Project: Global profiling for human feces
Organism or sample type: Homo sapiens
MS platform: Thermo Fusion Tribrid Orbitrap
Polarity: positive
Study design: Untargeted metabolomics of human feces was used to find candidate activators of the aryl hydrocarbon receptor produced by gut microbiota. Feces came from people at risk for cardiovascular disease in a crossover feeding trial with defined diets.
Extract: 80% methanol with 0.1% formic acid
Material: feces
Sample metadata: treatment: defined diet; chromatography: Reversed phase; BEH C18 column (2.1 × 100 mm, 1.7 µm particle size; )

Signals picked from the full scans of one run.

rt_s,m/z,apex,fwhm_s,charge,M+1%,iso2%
1147,88.529,8.9e4,20,-,-,-
1147,85.516,8.0e4,19,-,-,-
1147,105.473,7.4e4,15,-,-,-
1148,344.875,3.0e5,17,-,-,-
1148,383.331,8.8e4,21,-,-,-
1148,197.917,8.3e4,17,-,-,-
1148,184.885,8.1e4,21,-,-,-
1148,142.977,7.7e4,21,-,-,-
1148,121.521,7.4e4,17,-,-,-
1148,84.019,7.2e4,19,-,-,-
1150,243.922,9.0e4,17,-,-,-
1151,113.964,1.0e6,8,-,-,-
1151,77.501,7.5e4,22,-,-,-
1152,118.086,1.4e6,4,-,-,-
1152,92.007,7.8e4,13,-,-,-
1152,94.503,7.1e4,13,-,-,-
1153,86.097,1.1e6,28,-,-,-
1153,82.014,1.4e5,6,-,-,-
1153,93.504,1.1e5,8,-,-,-
1154,149.953,8.2e4,11,-,-,-
1155,98.512,7.7e5,6,-,-,-
1155,247.893,9.7e4,36,-,-,-
1155,146.165,9.6e4,19,-,-,-
1155,177.958,9.2e4,21,-,-,-
1156,93.504,7.2e4,4,-,-,-
1159,81.522,1.2e5,9,-,-,-
1166,230.890,3.3e5,19,-,-,-
1166,271.917,1.1e5,17,-,-,-
1169,89.011,7.5e4,27,-,-,-
1170,88.509,1.3e6,13,-,-,-
1170,96.961,7.1e5,12,-,-,-
1170,110.060,5.5e5,106,-,-,-
1170,90.006,2.3e5,23,-,-,-
1171,110.020,1.6e5,24,-,-,-
1172,154.990,3.3e5,29,-,-,-
1173,90.007,5.1e5,27,-,-,-
1176,111.969,8.1e5,15,-,-,-
1179,97.515,1.3e5,28,-,-,-
1180,99.014,1.2e5,16,-,-,-
1181,287.889,1.7e5,25,-,-,-
1183,86.097,1.3e6,13,-,-,-
1188,130.967,1.1e6,19,1,2,-
